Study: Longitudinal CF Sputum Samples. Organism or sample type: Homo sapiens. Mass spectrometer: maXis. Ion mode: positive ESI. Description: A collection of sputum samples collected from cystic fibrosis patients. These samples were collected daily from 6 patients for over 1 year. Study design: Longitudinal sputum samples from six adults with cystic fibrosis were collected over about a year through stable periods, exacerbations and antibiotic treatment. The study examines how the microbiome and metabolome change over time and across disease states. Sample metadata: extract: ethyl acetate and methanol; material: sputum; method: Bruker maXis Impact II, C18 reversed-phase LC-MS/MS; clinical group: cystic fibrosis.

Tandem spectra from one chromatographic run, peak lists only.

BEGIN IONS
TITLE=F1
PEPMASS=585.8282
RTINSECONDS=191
129.105 35
247.147 14
292.167 16
357.175 14
526.301 21
526.800 14
527.302 12
540.318 12
577.318 10
585.825 100
END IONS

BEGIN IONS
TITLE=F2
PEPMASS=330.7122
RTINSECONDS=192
91.057 32
119.050 20
129.104 30
136.080 100
137.079 23
157.107 20
159.092 24
202.123 31
263.141 34
285.207 60
END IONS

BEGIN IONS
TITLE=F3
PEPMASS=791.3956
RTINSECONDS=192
129.101 13
173.091 14
185.087 13
251.106 22
286.174 28
417.176 13
435.189 100
436.194 25
554.299 12
791.394 33
END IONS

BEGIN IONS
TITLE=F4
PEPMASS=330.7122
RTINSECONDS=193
92.066 18
110.078 15
120.084 29
136.078 100
149.064 30
157.111 34
169.130 15
174.138 39
201.125 15
280.184 18
END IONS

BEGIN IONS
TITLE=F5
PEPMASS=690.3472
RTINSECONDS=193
141.103 27
157.093 19
185.095 30
229.119 24
251.105 24
268.130 36
338.132 22
357.173 20
417.178 31
435.188 100
END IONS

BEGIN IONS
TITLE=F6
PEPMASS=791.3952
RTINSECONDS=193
199.107 10
251.109 17
286.177 35
357.210 18
399.161 10
435.190 100
436.187 28
437.185 20
506.225 24
791.397 47
END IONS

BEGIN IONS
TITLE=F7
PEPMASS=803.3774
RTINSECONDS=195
311.135 32
415.253 72
472.273 34
555.208 42
559.305 39
573.210 35
668.289 100
669.290 35
686.300 53
803.377 66
END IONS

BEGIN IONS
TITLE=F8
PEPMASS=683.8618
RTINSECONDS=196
369.179 8
466.189 7
471.248 8
477.168 8
619.324 7
674.370 11
675.363 13
681.358 10
682.331 6
683.859 100
END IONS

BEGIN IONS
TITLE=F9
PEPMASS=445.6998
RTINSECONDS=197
110.073 49
120.083 100
129.105 24
136.077 47
159.092 73
165.056 35
182.083 42
215.141 27
275.123 25
324.145 34
END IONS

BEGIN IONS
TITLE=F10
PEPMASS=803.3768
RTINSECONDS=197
298.178 27
415.254 47
424.218 28
472.275 35
555.203 28
573.212 40
668.288 100
686.294 49
687.303 29
803.375 85
END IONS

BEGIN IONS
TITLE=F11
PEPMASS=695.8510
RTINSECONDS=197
215.139 38
244.094 100
351.201 26
357.174 74
497.241 22
574.307 20
596.300 21
614.329 24
684.368 25
695.850 85
END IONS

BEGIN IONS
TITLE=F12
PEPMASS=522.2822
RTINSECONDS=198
136.077 100
143.117 33
185.129 56
203.103 48
229.115 34
229.151 29
239.103 51
279.136 54
331.184 34
522.282 32
END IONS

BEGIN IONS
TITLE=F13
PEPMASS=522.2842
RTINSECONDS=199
120.082 34
136.077 100
157.135 25
185.129 59
239.105 32
245.080 32
279.132 46
356.167 26
398.725 28
522.285 80
END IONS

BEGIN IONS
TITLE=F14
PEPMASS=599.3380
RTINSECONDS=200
86.100 32
129.106 40
155.082 47
203.101 32
229.157 40
284.123 100
369.209 28
397.206 80
486.256 35
599.346 58
END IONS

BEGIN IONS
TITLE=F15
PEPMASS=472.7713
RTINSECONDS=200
120.080 24
129.102 76
132.105 28
136.078 39
201.125 50
215.140 39
229.157 100
230.076 33
230.116 37
245.182 42
END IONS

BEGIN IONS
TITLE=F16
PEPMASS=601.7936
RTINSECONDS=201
203.104 100
215.141 18
229.113 16
229.156 82
230.155 34
242.155 17
343.159 17
350.170 20
397.210 18
599.333 54
END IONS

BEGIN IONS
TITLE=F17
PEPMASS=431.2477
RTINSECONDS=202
86.099 51
120.084 100
129.102 23
136.076 43
157.103 29
159.087 31
201.127 41
229.154 41
230.156 38
245.182 45
END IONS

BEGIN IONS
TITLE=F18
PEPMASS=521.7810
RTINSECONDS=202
120.067 28
136.078 100
317.190 63
331.186 32
356.177 33
398.720 41
399.220 27
412.715 32
440.248 25
521.782 35
END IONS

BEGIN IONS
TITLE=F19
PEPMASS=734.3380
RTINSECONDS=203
129.107 4
201.122 4
371.222 4
591.276 4
702.339 4
731.344 8
731.388 5
732.318 7
732.427 4
734.335 100
END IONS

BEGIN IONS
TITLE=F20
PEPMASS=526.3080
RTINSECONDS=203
120.087 13
173.133 19
187.110 100
202.083 12
211.142 14
215.139 15
229.159 27
235.114 15
425.242 14
526.302 11
END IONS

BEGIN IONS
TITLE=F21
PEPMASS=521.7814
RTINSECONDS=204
136.078 100
201.124 23
219.134 20
229.154 22
243.137 21
398.721 23
440.249 33
448.255 27
462.247 32
521.784 43
END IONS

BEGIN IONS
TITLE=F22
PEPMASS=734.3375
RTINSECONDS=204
129.103 9
229.119 5
240.143 6
258.143 5
294.182 8
525.257 5
731.387 13
731.862 4
732.403 13
734.336 100
END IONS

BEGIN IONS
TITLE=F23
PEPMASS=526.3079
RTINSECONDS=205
102.055 10
129.102 12
173.127 14
187.109 100
197.124 12
201.122 16
229.158 14
243.131 12
384.198 11
415.213 13
END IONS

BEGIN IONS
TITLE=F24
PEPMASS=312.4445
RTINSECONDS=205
102.059 41
110.074 50
129.105 100
156.078 80
157.111 40
187.072 36
225.170 54
242.198 65
270.190 75
271.194 30
END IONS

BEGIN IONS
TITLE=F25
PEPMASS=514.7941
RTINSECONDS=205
84.084 20
136.077 26
187.078 19
215.139 31
229.150 30
247.126 20
286.174 26
408.672 19
458.255 27
514.792 100
END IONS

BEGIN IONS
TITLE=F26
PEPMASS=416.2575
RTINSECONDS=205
86.101 35
110.074 36
129.105 53
156.078 100
200.139 38
242.199 29
270.192 52
284.125 45
355.281 97
383.276 92
END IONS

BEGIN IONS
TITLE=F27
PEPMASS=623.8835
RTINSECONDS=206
129.106 10
156.080 20
215.101 8
346.134 8
373.185 9
468.243 8
621.321 10
622.025 82
622.333 12
623.881 100
END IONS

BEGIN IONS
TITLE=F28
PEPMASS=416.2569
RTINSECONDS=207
86.100 37
129.104 57
155.083 35
156.078 98
200.141 36
225.170 46
270.193 49
284.124 55
355.279 87
383.276 100
END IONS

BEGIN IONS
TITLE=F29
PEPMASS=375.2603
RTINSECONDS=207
83.054 14
86.099 20
98.099 14
115.080 12
116.072 30
116.111 31
129.105 29
158.119 100
215.143 14
229.152 13
END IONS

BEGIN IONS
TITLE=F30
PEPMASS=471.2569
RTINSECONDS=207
124.089 39
136.079 100
201.126 18
215.140 21
229.154 21
246.138 16
317.191 29
389.723 54
390.230 18
471.260 23
END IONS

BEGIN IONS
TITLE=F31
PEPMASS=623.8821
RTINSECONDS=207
110.072 10
156.079 10
229.153 14
263.142 12
373.208 9
621.331 9
621.829 12
622.028 100
622.326 12
623.886 95
END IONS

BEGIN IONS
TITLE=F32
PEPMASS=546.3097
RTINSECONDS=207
86.100 31
120.080 29
136.078 33
145.098 39
173.094 100
197.125 31
201.125 76
203.102 53
215.140 59
302.133 89
END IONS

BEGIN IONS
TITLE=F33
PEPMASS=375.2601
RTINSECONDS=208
83.054 32
86.100 11
98.099 18
115.076 11
116.072 26
116.111 34
129.105 14
158.118 100
215.137 13
229.156 11
END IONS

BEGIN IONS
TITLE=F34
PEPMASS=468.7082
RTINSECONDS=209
119.052 18
124.090 28
129.104 22
136.078 100
159.093 35
170.062 18
317.186 22
317.692 16
389.725 31
439.266 25
END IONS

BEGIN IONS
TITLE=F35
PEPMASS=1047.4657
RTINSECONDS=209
203.099 5
226.136 5
458.189 5
468.207 5
632.221 5
811.832 6
916.370 5
1044.503 5
1045.514 9
1047.462 100
END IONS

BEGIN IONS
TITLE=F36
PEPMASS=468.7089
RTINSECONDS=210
124.088 35
129.104 31
136.078 100
159.093 37
170.061 39
240.133 18
246.134 24
281.121 19
389.724 40
439.264 28
END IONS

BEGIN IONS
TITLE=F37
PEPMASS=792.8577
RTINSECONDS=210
357.180 13
535.207 24
536.219 14
580.280 18
678.288 15
680.267 18
698.271 19
699.291 17
789.925 12
792.856 100
END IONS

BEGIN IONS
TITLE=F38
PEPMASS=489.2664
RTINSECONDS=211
120.083 43
129.102 22
143.117 20
201.125 100
202.129 17
215.140 22
229.118 45
230.122 16
243.134 38
245.074 21
END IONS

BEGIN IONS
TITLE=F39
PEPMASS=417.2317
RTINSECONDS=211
110.071 15
129.109 48
132.104 31
141.101 18
143.117 21
155.085 19
156.103 30
183.119 20
183.148 19
201.123 100
END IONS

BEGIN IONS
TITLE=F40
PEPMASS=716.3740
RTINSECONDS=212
263.138 14
385.244 29
413.172 14
560.281 11
573.680 17
702.046 18
713.379 23
713.442 19
714.377 30
716.377 100
END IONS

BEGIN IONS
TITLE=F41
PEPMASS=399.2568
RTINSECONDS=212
120.083 100
127.091 36
141.107 23
143.120 27
197.108 22
229.153 49
231.109 38
312.684 22
362.217 27
362.713 22
END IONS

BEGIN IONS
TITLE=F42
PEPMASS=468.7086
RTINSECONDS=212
129.104 53
130.066 23
132.082 34
136.076 17
159.093 100
170.062 62
190.070 35
240.132 28
260.196 36
460.194 36
END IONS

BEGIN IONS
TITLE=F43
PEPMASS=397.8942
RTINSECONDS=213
120.083 100
129.105 52
159.095 20
169.097 23
175.118 21
213.124 83
229.150 22
231.115 41
362.228 48
369.230 22
END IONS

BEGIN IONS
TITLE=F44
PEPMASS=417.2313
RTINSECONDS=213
129.106 19
132.102 18
136.079 25
143.120 30
189.129 18
201.123 100
215.136 16
279.144 18
315.134 18
383.223 18
END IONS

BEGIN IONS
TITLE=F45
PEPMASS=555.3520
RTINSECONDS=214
86.102 8
130.088 7
136.078 9
147.117 11
215.137 9
218.151 14
263.098 5
496.361 13
546.841 7
555.353 100
END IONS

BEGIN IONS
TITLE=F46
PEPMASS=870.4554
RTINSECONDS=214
398.167 50
497.233 29
622.288 17
628.325 86
629.329 46
630.335 14
640.291 28
721.349 22
739.362 39
870.453 100
END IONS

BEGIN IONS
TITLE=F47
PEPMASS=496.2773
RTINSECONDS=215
120.082 64
173.057 44
187.144 46
215.137 54
217.083 100
233.150 87
245.080 70
279.170 47
302.097 100
496.275 63
END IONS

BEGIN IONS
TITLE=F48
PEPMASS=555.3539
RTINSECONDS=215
129.105 3
130.088 6
147.115 5
218.151 9
258.146 5
325.145 4
331.236 3
390.245 4
496.358 6
555.353 100
END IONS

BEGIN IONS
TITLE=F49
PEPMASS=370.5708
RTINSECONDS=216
110.075 32
155.085 34
157.111 49
158.120 27
225.170 39
242.198 68
270.190 49
284.124 41
355.281 100
356.285 38
END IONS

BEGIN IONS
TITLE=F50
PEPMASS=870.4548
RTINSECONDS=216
243.141 13
270.111 13
398.166 50
497.234 37
628.328 100
629.333 35
640.289 31
721.355 19
739.360 45
870.454 66
END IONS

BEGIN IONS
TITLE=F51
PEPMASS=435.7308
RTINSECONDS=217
110.074 37
120.083 31
132.102 27
201.121 39
215.139 58
216.135 23
270.109 45
287.138 63
398.169 100
399.171 23
END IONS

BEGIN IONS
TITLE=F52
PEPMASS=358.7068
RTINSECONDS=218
86.103 19
120.086 34
129.106 16
173.129 100
174.133 18
195.115 33
237.134 50
238.139 17
254.160 78
263.139 16
END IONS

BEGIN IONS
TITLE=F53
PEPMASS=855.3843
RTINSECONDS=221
350.134 11
368.147 36
503.246 31
531.213 42
533.737 13
736.332 18
741.339 31
743.350 13
765.363 16
855.386 100
END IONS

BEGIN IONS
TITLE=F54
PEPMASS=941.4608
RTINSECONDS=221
374.209 33
503.250 35
531.201 21
574.334 16
685.359 17
703.368 21
741.347 100
742.345 32
743.375 15
941.461 100
END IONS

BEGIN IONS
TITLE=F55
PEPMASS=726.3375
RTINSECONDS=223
129.103 15
185.166 10
213.157 9
226.118 10
245.186 9
344.152 9
717.355 9
723.382 8
724.355 17
726.341 100
END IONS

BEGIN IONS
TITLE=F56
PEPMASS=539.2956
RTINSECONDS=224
86.102 39
110.073 100
120.083 41
132.107 55
197.126 36
243.132 41
245.186 50
277.116 33
467.248 37
513.281 39
END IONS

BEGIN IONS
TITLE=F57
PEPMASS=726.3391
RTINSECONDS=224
129.103 18
229.116 4
229.152 4
244.129 8
294.183 4
316.106 4
662.314 4
724.366 6
724.742 4
726.339 100
END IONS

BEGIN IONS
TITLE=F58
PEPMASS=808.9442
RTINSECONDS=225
229.152 5
441.308 9
619.297 5
647.252 5
742.888 7
743.390 5
756.809 6
806.400 7
807.382 5
808.943 100
END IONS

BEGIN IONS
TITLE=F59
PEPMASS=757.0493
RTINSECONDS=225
185.166 69
186.167 18
213.159 100
300.193 27
685.993 20
750.719 28
751.049 28
751.380 29
755.382 21
757.047 81
END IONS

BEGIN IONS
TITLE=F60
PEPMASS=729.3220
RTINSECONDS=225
129.104 14
240.134 4
244.130 7
373.170 4
535.215 5
680.266 3
698.280 5
726.337 100
726.839 61
727.340 44
END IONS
